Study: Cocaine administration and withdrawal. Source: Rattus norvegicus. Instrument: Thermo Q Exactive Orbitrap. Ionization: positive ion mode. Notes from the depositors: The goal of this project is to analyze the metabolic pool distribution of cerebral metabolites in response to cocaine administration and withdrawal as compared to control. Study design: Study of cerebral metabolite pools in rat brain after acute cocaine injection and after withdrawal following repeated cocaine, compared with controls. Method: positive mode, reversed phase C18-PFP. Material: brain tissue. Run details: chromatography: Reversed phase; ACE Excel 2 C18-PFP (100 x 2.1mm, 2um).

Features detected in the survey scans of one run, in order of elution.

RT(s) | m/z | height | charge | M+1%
321 | 718.4 | 5.4e4 | - | -
321 | 428.2 | 3.6e4 | - | -
321 | 634.2 | 3.0e4 | - | -
321 | 550.8 | 9.7e4 | - | -
321 | 662.3 | 5.1e4 | - | -
321 | 293.2 | 3.9e4 | - | -
321 | 268.3 | 3.6e4 | - | -
322 | 287.1 | 6.8e4 | - | -
322 | 303.5 | 5.3e4 | - | -
322 | 282.8 | 5.3e4 | - | -
322 | 312.3 | 5.0e4 | - | -
322 | 309.3 | 4.9e4 | - | -
322 | 357.3 | 4.0e4 | - | -
322 | 537.8 | 3.1e4 | 1 | 46
322 | 664.6 | 3.1e4 | - | -
322 | 665.5 | 3.0e4 | - | -
322 | 576.4 | 5.1e4 | - | -
322 | 356.2 | 5.0e4 | - | -
322 | 488.3 | 5.0e4 | - | -
322 | 405.4 | 3.7e4 | - | -
322 | 641.7 | 3.4e4 | - | -
322 | 532.4 | 3.4e4 | - | -
323 | 542.4 | 1.3e5 | 1 | 39
323 | 637.5 | 6.4e4 | - | -
323 | 491.4 | 5.0e4 | - | -
323 | 549.1 | 4.0e4 | - | -
323 | 298.3 | 3.2e4 | - | -
323 | 496.3 | 3.0e4 | - | -
323 | 533.5 | 8.5e4 | - | -
323 | 501.3 | 7.8e4 | - | -
323 | 236.4 | 7.3e4 | - | -
323 | 497.2 | 5.3e4 | - | -
323 | 237.1 | 5.0e4 | - | -
323 | 645.6 | 3.3e4 | - | -
323 | 471.4 | 3.1e4 | - | -
324 | 492.1 | 1.3e5 | - | -
324 | 244.1 | 9.3e4 | - | -
324 | 245.2 | 7.1e4 | - | -
324 | 493.2 | 7.1e4 | - | -
324 | 228.4 | 6.5e4 | - | -
324 | 518.4 | 6.4e4 | 1 | 52
324 | 495.3 | 4.9e4 | - | -
324 | 464.3 | 4.9e4 | - | -
324 | 498.3 | 4.8e4 | - | -
324 | 254.2 | 4.6e4 | - | -
324 | 321.2 | 4.5e4 | - | -
324 | 541.3 | 3.9e4 | - | -
324 | 615.3 | 3.7e4 | - | -
324 | 560.5 | 3.2e4 | - | -
324 | 476.3 | 6.4e4 | 1 | 51
324 | 271.3 | 4.0e4 | - | -
324 | 577.8 | 3.9e4 | - | -
324 | 299.3 | 3.8e4 | - | -
324 | 537.3 | 3.0e4 | - | -
325 | 614.2 | 4.1e4 | - | -
325 | 368.2 | 1.3e5 | 1 | 25
325 | 373.3 | 5.3e4 | - | -
325 | 282.3 | 5.2e4 | - | -
325 | 302.1 | 3.8e4 | - | -
325 | 604.9 | 3.2e4 | - | -
326 | 167.1 | 6.7e4 | - | -
326 | 516.4 | 6.1e4 | 1 | 49
326 | 444.2 | 5.4e4 | - | -
326 | 638.3 | 5.3e4 | - | -
326 | 268.5 | 4.1e4 | - | -
326 | 636.3 | 3.7e4 | - | -
326 | 512.1 | 3.5e4 | - | -
326 | 379.3 | 3.1e4 | - | -
326 | 318.1 | 1.1e5 | 1 | 31
326 | 474.2 | 6.7e4 | 1 | 44
326 | 316.1 | 5.9e4 | - | -
326 | 675.4 | 3.2e4 | - | -
326 | 480.4 | 3.1e4 | - | -
326 | 714.3 | 1.1e5 | 1 | 49
326 | 640.3 | 1.1e5 | 1 | 66
326 | 719.5 | 5.1e4 | 1 | 72
326 | 103.2 | 3.4e4 | - | -
327 | 722.6 | 6.3e4 | 1 | 44
327 | 678.4 | 5.7e4 | 1 | 64
327 | 596.5 | 5.6e4 | - | -
327 | 551.4 | 5.1e4 | - | -
327 | 812.0 | 4.8e4 | - | -
327 | 630.3 | 4.2e4 | - | -
327 | 766.4 | 4.1e4 | - | -
327 | 639.4 | 3.9e4 | - | -
327 | 557.9 | 3.7e4 | - | -
327 | 515.7 | 3.5e4 | - | -
327 | 404.0 | 3.5e4 | - | -
327 | 393.3 | 3.4e4 | - | -
327 | 323.4 | 3.3e4 | - | -
327 | 654.2 | 3.3e4 | - | -
327 | 331.2 | 3.1e4 | - | -
327 | 590.4 | 7.9e4 | 1 | 54
327 | 634.4 | 7.8e4 | 1 | 58
327 | 186.2 | 7.4e4 | - | -
327 | 595.5 | 4.8e4 | - | -
327 | 415.3 | 4.1e4 | - | -
327 | 690.3 | 3.3e4 | - | -
327 | 601.6 | 3.3e4 | - | -
327 | 327.4 | 3.1e4 | - | -
328 | 546.4 | 9.4e4 | 1 | 46
328 | 283.2 | 6.0e4 | 1 | 29
328 | 414.2 | 5.3e4 | - | -
328 | 278.2 | 3.8e4 | - | -
328 | 542.3 | 1.2e5 | 1 | 40
328 | 458.3 | 1.0e5 | - | -
328 | 463.5 | 7.2e4 | - | -
328 | 419.4 | 5.7e4 | - | -
328 | 459.4 | 5.3e4 | - | -
328 | 607.6 | 4.8e4 | - | -
328 | 680.5 | 3.8e4 | 1 | 41
328 | 558.8 | 3.5e4 | - | -
328 | 862.1 | 3.2e4 | - | -
328 | 500.3 | 8.7e4 | - | -
328 | 955.1 | 3.7e4 | - | -
328 | 823.2 | 3.7e4 | - | -
328 | 584.2 | 3.5e4 | - | -
329 | 606.2 | 6.1e4 | - | -
329 | 689.4 | 5.7e4 | - | -
329 | 570.4 | 5.6e4 | - | -
329 | 536.4 | 4.7e4 | - | -
329 | 268.2 | 3.8e4 | - | -
329 | 578.3 | 3.7e4 | - | -
329 | 272.4 | 9.6e4 | - | -
329 | 280.2 | 7.1e4 | - | -
329 | 566.0 | 5.8e4 | - | -
329 | 265.1 | 4.4e4 | - | -
329 | 567.3 | 3.9e4 | 1 | 47
329 | 573.4 | 3.8e4 | - | -
329 | 568.4 | 3.7e4 | - | -
329 | 620.2 | 3.7e4 | - | -
329 | 811.6 | 3.5e4 | - | -
330 | 564.1 | 1.3e5 | 1 | 49
330 | 281.2 | 8.7e4 | - | -
330 | 605.5 | 8.5e4 | - | -
330 | 264.3 | 7.6e4 | - | -
330 | 566.3 | 5.6e4 | - | -
330 | 569.3 | 4.2e4 | - | -
330 | 726.2 | 4.5e4 | - | -
330 | 353.4 | 3.6e4 | - | -
331 | 385.3 | 3.9e4 | - | -
331 | 660.7 | 3.4e4 | - | -
331 | 613.3 | 3.1e4 | - | -
331 | 299.3 | 3.1e4 | - | -
331 | 96.2 | 3.1e4 | - | -
331 | 661.4 | 8.5e4 | - | -
331 | 311.3 | 3.2e4 | - | -
332 | 351.3 | 8.9e4 | 1 | 34
332 | 682.0 | 3.1e4 | - | -
333 | 420.2 | 8.1e4 | 1 | 42
333 | 663.4 | 7.7e4 | 1 | 67
333 | 680.5 | 7.3e4 | 1 | 58
333 | 425.4 | 6.6e4 | 1 | 44
333 | 662.4 | 4.7e4 | - | -
333 | 518.3 | 4.0e4 | - | -
333 | 635.4 | 3.6e4 | - | -
333 | 512.4 | 3.5e4 | - | -
333 | 496.4 | 1.2e5 | 1 | 37
333 | 332.0 | 1.1e5 | - | -
333 | 680.2 | 9.8e4 | 1 | 43
333 | 167.1 | 8.5e4 | 1 | 18
333 | 315.2 | 6.6e4 | - | -
333 | 114.2 | 6.4e4 | - | -
333 | 292.2 | 6.0e4 | - | -
333 | 288.6 | 5.9e4 | - | -
333 | 282.6 | 5.6e4 | - | -
333 | 454.3 | 4.7e4 | - | -
333 | 336.3 | 4.5e4 | - | -
333 | 269.0 | 4.1e4 | - | -
333 | 297.3 | 3.9e4 | - | -
333 | 636.5 | 3.7e4 | - | -
333 | 334.2 | 3.5e4 | - | -
333 | 187.0 | 3.3e4 | - | -
333 | 468.3 | 3.3e4 | - | -
333 | 287.3 | 3.1e4 | - | -
333 | 395.5 | 1.2e5 | - | -
333 | 330.1 | 8.5e4 | - | -
333 | 679.8 | 8.2e4 | - | -
333 | 380.3 | 5.5e4 | - | -
333 | 315.0 | 5.2e4 | - | -
333 | 463.2 | 4.2e4 | - | -
333 | 685.5 | 3.8e4 | - | -
333 | 313.2 | 3.3e4 | - | -
334 | 778.4 | 1.2e5 | - | -
334 | 379.3 | 1.0e5 | - | -
334 | 777.6 | 7.1e4 | - | -
334 | 442.2 | 3.7e4 | - | -
334 | 908.1 | 3.3e4 | - | -
335 | 325.3 | 1.2e5 | 1 | 29
335 | 959.1 | 8.0e4 | - | -
335 | 303.3 | 6.5e4 | - | -
335 | 308.4 | 5.7e4 | - | -
335 | 318.2 | 4.0e4 | - | -
335 | 615.4 | 3.6e4 | - | -
335 | 270.4 | 3.6e4 | - | -
335 | 746.2 | 3.5e4 | - | -
335 | 638.3 | 9.7e4 | - | -
335 | 636.2 | 9.6e4 | - | -
335 | 677.7 | 8.4e4 | 1 | 51
335 | 316.2 | 7.5e4 | - | -
335 | 641.5 | 5.2e4 | - | -
335 | 637.5 | 4.5e4 | - | -
335 | 731.6 | 4.1e4 | - | -
335 | 692.4 | 3.3e4 | - | -
335 | 355.2 | 8.2e4 | - | -
335 | 317.2 | 5.1e4 | - | -
336 | 422.2 | 1.3e5 | 1 | 45
336 | 427.4 | 1.3e5 | 1 | 18
336 | 301.3 | 1.1e5 | 1 | 32
336 | 297.2 | 6.5e4 | - | -
336 | 333.3 | 5.3e4 | - | -
336 | 335.3 | 5.0e4 | - | -
336 | 607.2 | 4.8e4 | - | -
336 | 341.3 | 4.4e4 | - | -
336 | 657.3 | 3.9e4 | - | -
336 | 613.8 | 3.9e4 | - | -
336 | 615.0 | 3.6e4 | - | -
336 | 405.4 | 3.2e4 | - | -
336 | 363.3 | 3.1e4 | - | -
337 | 279.2 | 5.5e4 | - | -
337 | 474.3 | 4.1e4 | - | -
337 | 364.3 | 3.8e4 | - | -
337 | 656.2 | 5.6e4 | - | -
337 | 639.4 | 5.5e4 | - | -
337 | 282.9 | 4.8e4 | - | -
337 | 521.6 | 4.4e4 | - | -
337 | 602.5 | 4.2e4 | - | -
337 | 644.4 | 3.4e4 | - | -
337 | 271.3 | 3.3e4 | - | -
337 | 483.3 | 3.1e4 | - | -
338 | 360.2 | 4.2e4 | - | -
338 | 471.5 | 3.1e4 | - | -
338 | 439.2 | 5.5e4 | 1 | 31
338 | 256.7 | 1.1e5 | - | -
338 | 455.5 | 6.1e4 | - | -
338 | 288.3 | 4.6e4 | - | -
339 | 398.2 | 9.8e4 | 1 | 39
339 | 403.3 | 5.8e4 | 1 | 36
339 | 351.3 | 1.3e5 | - | -
339 | 760.5 | 8.2e4 | 1 | 53
339 | 565.3 | 6.8e4 | - | -
339 | 563.5 | 5.5e4 | 1 | 57
339 | 575.5 | 4.0e4 | - | -
339 | 732.5 | 3.8e4 | - | -
339 | 752.4 | 3.6e4 | - | -
339 | 340.4 | 3.5e4 | - | -
339 | 459.4 | 3.4e4 | - | -
339 | 740.5 | 3.4e4 | - | -
339 | 492.1 | 3.3e4 | - | -
339 | 753.6 | 3.2e4 | - | -
339 | 568.2 | 3.0e4 | - | -
340 | 782.5 | 9.6e4 | 1 | 79
340 | 343.1 | 7.5e4 | - | -
340 | 345.1 | 6.6e4 | - | -
340 | 352.5 | 6.0e4 | - | -
340 | 363.2 | 5.6e4 | - | -
340 | 553.0 | 5.3e4 | - | -
340 | 464.7 | 4.4e4 | - | -
340 | 567.2 | 4.2e4 | - | -
340 | 754.6 | 4.0e4 | - | -
340 | 571.4 | 3.9e4 | - | -
340 | 573.4 | 3.5e4 | - | -
340 | 592.4 | 3.5e4 | - | -
340 | 626.2 | 3.5e4 | - | -
340 | 299.3 | 3.4e4 | - | -
340 | 574.4 | 3.2e4 | - | -
340 | 578.8 | 3.2e4 | - | -
340 | 653.6 | 3.1e4 | 1 | 63
340 | 643.6 | 5.2e4 | - | -
340 | 547.5 | 5.1e4 | 1 | 57
340 | 905.7 | 5.0e4 | 1 | 77
340 | 325.2 | 4.3e4 | - | -
340 | 255.2 | 3.8e4 | - | -
340 | 490.2 | 3.6e4 | - | -
340 | 598.3 | 3.3e4 | - | -
340 | 751.5 | 3.2e4 | - | -
340 | 344.3 | 8.2e4 | - | -
340 | 708.2 | 7.8e4 | 1 | 67
340 | 648.6 | 7.7e4 | - | -
340 | 713.2 | 6.6e4 | 1 | 63
340 | 709.9 | 6.6e4 | - | -
340 | 342.2 | 5.7e4 | - | -
340 | 562.5 | 5.0e4 | - | -
340 | 373.3 | 4.1e4 | - | -
340 | 689.8 | 4.1e4 | - | -
340 | 460.4 | 4.0e4 | - | -
340 | 694.7 | 3.9e4 | 1 | 53
340 | 793.8 | 3.8e4 | - | -
340 | 505.3 | 3.4e4 | - | -
340 | 913.6 | 3.3e4 | - | -
340 | 687.4 | 3.3e4 | - | -
340 | 493.2 | 3.3e4 | - | -
340 | 447.5 | 3.2e4 | - | -
341 | 682.9 | 1.0e5 | - | -
341 | 282.5 | 8.1e4 | - | -
341 | 96.4 | 5.9e4 | - | -
341 | 710.3 | 5.5e4 | 1 | 39
341 | 691.3 | 4.0e4 | - | -
341 | 647.7 | 3.7e4 | - | -
341 | 661.6 | 3.6e4 | - | -
341 | 621.6 | 3.6e4 | - | -
341 | 646.8 | 3.2e4 | - | -
341 | 968.0 | 3.0e4 | - | -
341 | 359.3 | 4.8e4 | - | -
341 | 321.5 | 4.8e4 | - | -
341 | 690.3 | 4.3e4 | - | -
341 | 652.7 | 4.1e4 | - | -
341 | 356.2 | 3.8e4 | - | -
341 | 639.3 | 3.7e4 | - | -
341 | 526.5 | 3.5e4 | - | -
341 | 413.3 | 3.5e4 | - | -
341 | 662.4 | 3.5e4 | - | -
341 | 662.9 | 3.3e4 | - | -
342 | 528.8 | 3.2e4 | - | -
343 | 470.2 | 3.9e4 | - | -
343 | 878.7 | 6.5e4 | 1 | 58
343 | 303.3 | 5.7e4 | - | -
343 | 458.3 | 4.8e4 | - | -
343 | 637.3 | 4.5e4 | - | -
343 | 584.3 | 4.4e4 | 1 | 42
343 | 490.7 | 4.3e4 | - | -
343 | 471.1 | 4.1e4 | - | -
343 | 720.3 | 3.6e4 | - | -
343 | 908.4 | 3.4e4 | - | -
343 | 503.3 | 3.4e4 | - | -
343 | 680.9 | 3.2e4 | - | -
343 | 452.3 | 3.1e4 | - | -
343 | 916.9 | 3.0e4 | - | -
343 | 733.4 | 9.9e4 | - | -
343 | 337.3 | 8.5e4 | 1 | 37
343 | 281.2 | 8.0e4 | - | -
343 | 476.6 | 6.5e4 | - | -
343 | 339.3 | 5.8e4 | - | -
343 | 593.5 | 4.8e4 | - | -
343 | 591.3 | 4.6e4 | - | -
343 | 389.2 | 4.4e4 | - | -
343 | 366.3 | 4.0e4 | - | -
343 | 479.0 | 3.7e4 | - | -
343 | 623.2 | 3.6e4 | - | -
343 | 968.5 | 3.5e4 | - | -
343 | 387.2 | 3.4e4 | - | -
343 | 995.9 | 3.4e4 | - | -
343 | 928.9 | 3.3e4 | 1 | 66
343 | 914.5 | 3.1e4 | - | -
343 | 709.1 | 3.1e4 | - | -
343 | 919.6 | 3.1e4 | - | -
344 | 331.3 | 9.9e4 | - | -
344 | 298.2 | 8.8e4 | - | -
344 | 315.1 | 6.5e4 | - | -
344 | 614.3 | 6.4e4 | - | -
344 | 615.2 | 5.5e4 | - | -
344 | 448.3 | 3.7e4 | - | -
344 | 626.3 | 3.4e4 | - | -
344 | 540.2 | 3.4e4 | - | -
344 | 685.8 | 3.4e4 | - | -
344 | 890.7 | 3.3e4 | - | -
344 | 904.5 | 3.3e4 | - | -
344 | 916.0 | 3.1e4 | - | -
344 | 627.3 | 3.0e4 | - | -
344 | 179.7 | 4.4e4 | - | -
344 | 367.3 | 3.9e4 | - | -
344 | 641.9 | 3.2e4 | - | -
344 | 489.4 | 3.1e4 | - | -
345 | 538.2 | 9.0e4 | - | -
345 | 369.4 | 7.5e4 | - | -
346 | 380.7 | 1.4e5 | - | -
346 | 720.7 | 3.8e4 | - | -
346 | 721.3 | 1.3e5 | 1 | 49
346 | 377.7 | 1.0e5 | - | -
346 | 361.2 | 8.4e4 | - | -
346 | 381.4 | 6.4e4 | - | -
346 | 539.3 | 3.7e4 | - | -
346 | 780.3 | 3.6e4 | 1 | 51
346 | 268.3 | 3.6e4 | - | -
346 | 308.3 | 4.5e4 | - | -
347 | 786.6 | 3.2e4 | - | -
347 | 282.9 | 9.0e4 | - | -
347 | 324.2 | 6.3e4 | - | -
347 | 329.4 | 5.6e4 | - | -
347 | 566.3 | 4.7e4 | - | -
347 | 103.2 | 4.2e4 | - | -
347 | 307.3 | 4.0e4 | - | -
347 | 305.3 | 3.8e4 | - | -
347 | 314.2 | 3.4e4 | - | -
348 | 315.1 | 1.0e5 | 1 | 23
348 | 484.2 | 5.3e4 | - | -
348 | 105.1 | 3.7e4 | - | -
349 | 798.0 | 9.3e4 | - | -
349 | 200.9 | 4.3e4 | - | -
349 | 145.2 | 1.2e5 | 1 | 16
349 | 332.1 | 8.0e4 | 1 | 24
349 | 798.5 | 6.3e4 | - | -
349 | 173.1 | 3.4e4 | - | -
350 | 268.7 | 4.6e4 | - | -
350 | 370.1 | 4.1e4 | - | -
350 | 288.1 | 3.7e4 | - | -
350 | 197.0 | 3.3e4 | - | -
350 | 614.5 | 4.6e4 | - | -
350 | 598.6 | 4.0e4 | - | -
350 | 630.4 | 3.2e4 | - | -
